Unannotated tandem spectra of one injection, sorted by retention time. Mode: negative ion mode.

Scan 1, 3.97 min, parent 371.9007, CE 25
m/z intensità
88.049 69
159.851 71
235.926 100

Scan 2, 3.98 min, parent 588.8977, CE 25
m/z intensità
97.477 46
112.984 100
179.569 31
180.974 42
198.416 37
316.949 54

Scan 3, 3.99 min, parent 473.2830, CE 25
m/z intensità
171.845 8
363.678 9
371.040 10
473.283 100

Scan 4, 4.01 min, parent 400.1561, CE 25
m/z intensità
99.924 100
100.932 26
115.919 88
116.927 34
144.923 23
147.840 21
175.047 18
355.158 74

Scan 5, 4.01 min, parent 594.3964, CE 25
m/z intensità
88.907 27
103.858 32
136.946 28
165.804 29
287.795 29
338.156 51
507.120 34
594.393 100

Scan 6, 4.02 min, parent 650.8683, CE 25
m/z intensità
107.915 23
174.956 100
190.068 25
242.944 86
303.008 27
310.931 35
509.762 25

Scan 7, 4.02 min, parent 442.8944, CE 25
m/z intensità
88.224 44
90.566 52
91.517 52
97.475 45
102.955 100
108.640 41
153.347 50
193.473 44
238.930 64

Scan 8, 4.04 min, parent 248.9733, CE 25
m/z intensità
112.984 1
248.973 100

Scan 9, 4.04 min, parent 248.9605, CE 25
m/z intensità
112.984 100

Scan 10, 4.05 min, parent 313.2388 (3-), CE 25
m/z intensità
75.007 63
79.989 20
84.762 20
97.476 37
97.481 22
114.935 41
137.590 21
158.544 20
244.179 21
244.896 49
290.223 21
313.240 100
387.717 22

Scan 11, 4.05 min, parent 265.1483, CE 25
m/z intensità
93.871 10
110.097 10
185.932 11
220.205 11
246.129 11
265.148 100

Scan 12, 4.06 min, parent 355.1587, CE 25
m/z intensità
80.114 5
99.924 12
115.919 10
116.927 37
117.045 6
119.881 7
306.053 6
355.158 100

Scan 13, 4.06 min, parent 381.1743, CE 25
m/z intensità
99.925 9
100.932 3
115.919 7
116.927 32
244.898 3
369.170 4
381.174 100

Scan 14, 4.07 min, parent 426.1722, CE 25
m/z intensità
96.100 23
99.924 76
115.919 47
159.161 24
205.760 24
337.887 25
346.756 28
358.396 29
381.174 100

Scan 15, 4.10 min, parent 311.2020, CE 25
m/z intensità
87.059 5
93.874 6
146.959 7
149.096 7
152.005 5
160.198 5
168.114 6
174.956 100
221.771 5
311.199 73

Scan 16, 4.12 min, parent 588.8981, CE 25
m/z intensità
112.984 100
146.132 30
213.185 32
248.961 58
378.044 32
381.197 33
548.821 30

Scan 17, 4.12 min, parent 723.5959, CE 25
m/z intensità
83.873 6
162.148 7
283.264 100
434.800 7
457.977 7
472.079 8
508.464 7
600.342 7
723.594 24

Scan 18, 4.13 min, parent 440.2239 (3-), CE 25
m/z intensità
97.476 14
97.482 11
99.855 10
116.950 11
155.951 23
235.926 31
298.998 11
386.554 10
393.810 11
440.225 100
530.569 11

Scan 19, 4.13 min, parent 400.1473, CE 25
m/z intensità
123.842 17
137.892 17
234.998 16
243.273 16
364.168 22
400.148 100

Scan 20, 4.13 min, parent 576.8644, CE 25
m/z intensità
85.571 76
88.199 68
97.480 100
107.537 88
138.807 77
157.870 78
264.657 78
304.915 83
416.525 87

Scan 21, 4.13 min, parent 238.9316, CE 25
m/z intensità
102.956 100

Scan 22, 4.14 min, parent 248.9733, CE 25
m/z intensità
112.984 1
248.973 100

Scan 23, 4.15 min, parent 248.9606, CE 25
m/z intensità
112.984 100

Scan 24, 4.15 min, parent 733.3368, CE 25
m/z intensità
154.689 77
159.710 100
168.877 93
213.964 81
682.531 96

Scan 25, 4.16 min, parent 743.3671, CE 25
m/z intensità
82.054 19
93.865 21
159.084 100
161.847 21
212.896 23
332.891 21

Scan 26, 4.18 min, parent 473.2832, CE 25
m/z intensità
78.068 14
105.852 15
250.870 12
282.031 14
400.415 15
409.145 14
450.811 15
473.283 100

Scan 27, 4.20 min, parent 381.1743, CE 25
m/z intensità
99.924 16
116.927 34
208.759 4
235.042 4
244.898 11
337.182 6
381.174 100

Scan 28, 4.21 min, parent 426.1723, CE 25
m/z intensità
173.174 100
184.812 86
190.041 83
291.012 79
381.171 98

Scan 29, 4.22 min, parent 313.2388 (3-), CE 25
m/z intensità
75.006 100
77.843 24
90.379 26
97.480 26
165.684 28
192.143 23
193.330 27
206.008 23
244.896 47
313.237 84
541.041 23
576.774 97
694.164 24
815.248 26

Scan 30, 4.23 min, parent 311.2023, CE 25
m/z intensità
129.828 5
138.852 5
149.096 12
154.127 6
174.955 100
311.198 39

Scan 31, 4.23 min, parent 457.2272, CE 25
m/z intensità
83.717 15
97.480 32
100.932 24
115.920 100
127.763 15
134.324 15
159.460 20

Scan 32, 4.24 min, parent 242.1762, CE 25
m/z intensità
87.081 12
113.122 13
146.960 29
174.955 97
242.176 100

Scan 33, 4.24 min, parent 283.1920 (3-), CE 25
m/z intensità
88.650 29
92.389 26
97.478 53
148.505 27
185.151 27
224.529 26
251.304 26
283.192 100
555.690 25
566.838 25
576.692 67
576.783 61

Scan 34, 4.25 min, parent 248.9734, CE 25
m/z intensità
112.984 1
248.973 100

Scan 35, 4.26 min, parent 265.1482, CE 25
m/z intensità
75.621 10
85.968 11
97.478 20
113.562 10
167.337 10
265.148 100

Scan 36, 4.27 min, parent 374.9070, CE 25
m/z intensità
102.955 100
130.180 26
163.254 24
238.882 24

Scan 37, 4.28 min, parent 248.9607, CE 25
m/z intensità
112.984 100

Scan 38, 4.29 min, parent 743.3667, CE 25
m/z intensità
101.909 41
159.084 100
250.766 38
348.671 43

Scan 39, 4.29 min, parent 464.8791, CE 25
m/z intensità
119.892 95
158.933 90
168.197 97
192.928 100
206.135 96
400.713 89
411.158 98

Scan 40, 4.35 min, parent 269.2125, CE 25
m/z intensità
152.984 9
269.212 100

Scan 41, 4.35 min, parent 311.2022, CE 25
m/z intensità
89.033 8
146.961 14
149.095 11
174.955 100
311.198 66

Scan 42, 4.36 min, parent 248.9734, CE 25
m/z intensità
112.984 1
248.973 100

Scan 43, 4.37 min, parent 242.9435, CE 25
m/z intensità
146.961 31
173.048 5
174.955 100
175.128 5
225.150 9

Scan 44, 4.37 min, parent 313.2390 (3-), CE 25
m/z intensità
75.007 86
82.141 25
87.071 27
97.477 36
119.838 24
244.896 38
313.238 100
576.692 43
576.787 74

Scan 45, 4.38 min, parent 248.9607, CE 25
m/z intensità
112.984 100

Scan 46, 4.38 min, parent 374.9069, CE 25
m/z intensità
91.315 23
97.479 43
102.955 100
127.430 29
351.242 28

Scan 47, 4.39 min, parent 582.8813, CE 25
m/z intensità
85.371 27
94.690 30
97.324 31
97.475 52
97.481 63
174.955 68
233.714 35
242.944 100
290.153 32
302.526 33

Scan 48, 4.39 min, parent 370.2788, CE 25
m/z intensità
113.808 100
122.133 94

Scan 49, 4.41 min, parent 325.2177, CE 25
m/z intensità
97.479 34
136.444 15
159.334 15
194.671 16
210.440 15
325.216 100

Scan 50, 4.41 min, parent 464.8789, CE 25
m/z intensità
97.450 48
97.476 100
111.101 53
303.076 58
340.122 51

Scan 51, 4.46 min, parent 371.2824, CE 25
m/z intensità
75.038 89
82.082 100
145.886 85
162.908 96
178.884 81
257.247 95
291.002 85

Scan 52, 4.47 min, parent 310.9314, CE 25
m/z intensità
79.745 5
97.480 8
174.955 100
223.507 5
240.964 6

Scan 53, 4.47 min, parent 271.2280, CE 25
m/z intensità
80.907 13
119.936 11
271.228 100

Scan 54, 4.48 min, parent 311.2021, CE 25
m/z intensità
149.096 12
174.955 100

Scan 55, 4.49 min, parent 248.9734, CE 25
m/z intensità
112.984 1
248.973 100

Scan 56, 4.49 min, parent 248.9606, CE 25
m/z intensità
112.984 100

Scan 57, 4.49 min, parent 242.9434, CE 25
m/z intensità
146.960 24
174.955 100
225.149 9

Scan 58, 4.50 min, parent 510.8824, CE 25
m/z intensità
81.141 71
82.732 71
83.263 83
100.571 79
109.098 74
161.408 80
162.370 89
162.402 76
181.240 77
190.843 89
229.525 91
334.632 71
487.388 100

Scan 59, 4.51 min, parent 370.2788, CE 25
m/z intensità
75.165 37
88.446 35
97.478 100
138.412 31
142.846 32
235.504 36
265.973 34
314.028 38

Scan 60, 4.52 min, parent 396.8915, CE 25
m/z intensità
90.932 40
105.023 25
108.921 34
112.914 26
146.922 79
192.929 100
195.143 24

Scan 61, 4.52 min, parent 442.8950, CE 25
m/z intensità
94.005 42
102.955 100
132.083 43
186.167 44
217.828 53
220.058 44
238.932 69
291.308 53
391.991 57

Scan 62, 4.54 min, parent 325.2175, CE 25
m/z intensità
88.739 18
97.477 23
111.935 14
122.047 17
170.412 16
325.217 100

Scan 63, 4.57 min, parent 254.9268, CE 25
m/z intensità
78.957 14
150.820 9
186.940 100

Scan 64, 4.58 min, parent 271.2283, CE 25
m/z intensità
126.112 19
147.110 17
271.228 100

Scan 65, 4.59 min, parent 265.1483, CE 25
m/z intensità
97.477 15
138.025 14
146.151 13
265.148 100

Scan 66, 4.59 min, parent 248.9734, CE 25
m/z intensità
112.984 1
248.973 100

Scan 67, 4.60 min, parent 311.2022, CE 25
m/z intensità
96.477 5
97.479 17
103.231 7
146.961 8
174.955 100
311.198 55

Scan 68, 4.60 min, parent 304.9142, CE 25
m/z intensità
90.155 15
94.210 16
97.308 17
97.478 40
128.650 17
146.960 32
149.299 17
149.311 15
165.489 17
174.955 100

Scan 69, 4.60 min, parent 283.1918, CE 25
m/z intensità
97.476 48
140.736 33
283.192 100

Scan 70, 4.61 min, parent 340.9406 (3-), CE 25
m/z intensità
76.739 34
95.571 32
95.777 29
158.975 35
222.840 50
297.243 100
505.408 31
576.798 93

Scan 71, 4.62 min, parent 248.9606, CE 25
m/z intensità
112.984 100

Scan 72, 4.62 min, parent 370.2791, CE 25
m/z intensità
79.943 60
86.865 65
97.480 100
272.059 78

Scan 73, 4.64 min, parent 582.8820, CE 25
m/z intensità
174.955 100
242.943 71
254.242 27
310.928 32
343.918 25
526.700 28

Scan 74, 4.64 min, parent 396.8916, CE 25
m/z intensità
90.932 30
96.937 23
137.977 22
146.922 62
149.962 27
157.827 22
192.929 100
218.144 21
261.749 25
336.726 29

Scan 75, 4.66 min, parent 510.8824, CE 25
m/z intensità
76.057 54
102.956 100
158.976 60
317.216 62
347.098 60
392.711 73
449.443 75

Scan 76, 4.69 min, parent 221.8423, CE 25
m/z intensità
97.476 24
116.360 7
150.561 8
161.894 9
178.124 8
221.842 100

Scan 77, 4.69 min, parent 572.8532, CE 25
m/z intensità
97.476 100
97.481 83
105.072 70
124.393 87
129.106 82
145.464 79
147.613 84
152.459 77

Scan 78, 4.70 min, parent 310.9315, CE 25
m/z intensità
105.017 5
149.096 10
174.955 100
283.282 5
307.990 6

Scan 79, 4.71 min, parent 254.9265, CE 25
m/z intensità
186.941 100
197.912 10

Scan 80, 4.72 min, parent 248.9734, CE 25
m/z intensità
112.984 1
248.973 100

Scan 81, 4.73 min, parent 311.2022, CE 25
m/z intensità
119.161 7
146.960 11
149.096 10
174.955 100
311.198 65

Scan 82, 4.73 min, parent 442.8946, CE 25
m/z intensità
91.510 47
97.479 96
102.955 100
137.328 45
137.700 44
187.361 51
215.707 56
269.090 52
397.936 52

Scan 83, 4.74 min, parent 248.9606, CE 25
m/z intensità
112.984 100

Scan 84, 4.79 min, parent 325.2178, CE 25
m/z intensità
77.242 10
97.478 17
204.771 11
230.377 12
234.680 12
325.217 100

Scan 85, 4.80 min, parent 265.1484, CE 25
m/z intensità
97.476 14
165.687 11
265.148 100

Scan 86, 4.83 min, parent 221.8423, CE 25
m/z intensità
78.547 9
84.623 10
97.474 19
97.481 24
135.189 10
161.893 18
162.838 9
221.842 100

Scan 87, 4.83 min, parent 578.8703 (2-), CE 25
m/z intensità
79.907 33
84.508 35
86.860 34
89.257 36
114.233 37
125.687 33
126.807 41
194.115 36
268.979 37
311.738 38
426.748 34
576.719 79
576.812 100
667.005 36

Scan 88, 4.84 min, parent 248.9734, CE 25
m/z intensità
112.984 1
248.973 100

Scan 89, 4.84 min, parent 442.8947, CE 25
m/z intensità
75.355 53
79.371 44
89.360 53
97.476 87
102.956 100
198.997 56
280.877 60
339.592 54

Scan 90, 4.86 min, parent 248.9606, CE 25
m/z intensità
112.984 100

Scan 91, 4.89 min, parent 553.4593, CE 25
m/z intensità
79.682 53
88.975 54
97.476 67
97.481 100
109.513 51
116.620 51
150.318 59

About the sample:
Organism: Homo sapiens
Mass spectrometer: Thermo Q Exactive Orbitrap
Run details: a blank or control run
Study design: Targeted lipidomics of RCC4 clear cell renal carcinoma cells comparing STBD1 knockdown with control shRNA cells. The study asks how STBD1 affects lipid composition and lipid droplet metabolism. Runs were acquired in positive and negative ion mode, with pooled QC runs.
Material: renal cancer cells
Medium: DMEM with 10% fetal bovine serum
Genotype: control shRNA (shNC)
Extract: methanol-chloroform lipid extraction
Strain: RCC4
Method: negative ion mode
Study: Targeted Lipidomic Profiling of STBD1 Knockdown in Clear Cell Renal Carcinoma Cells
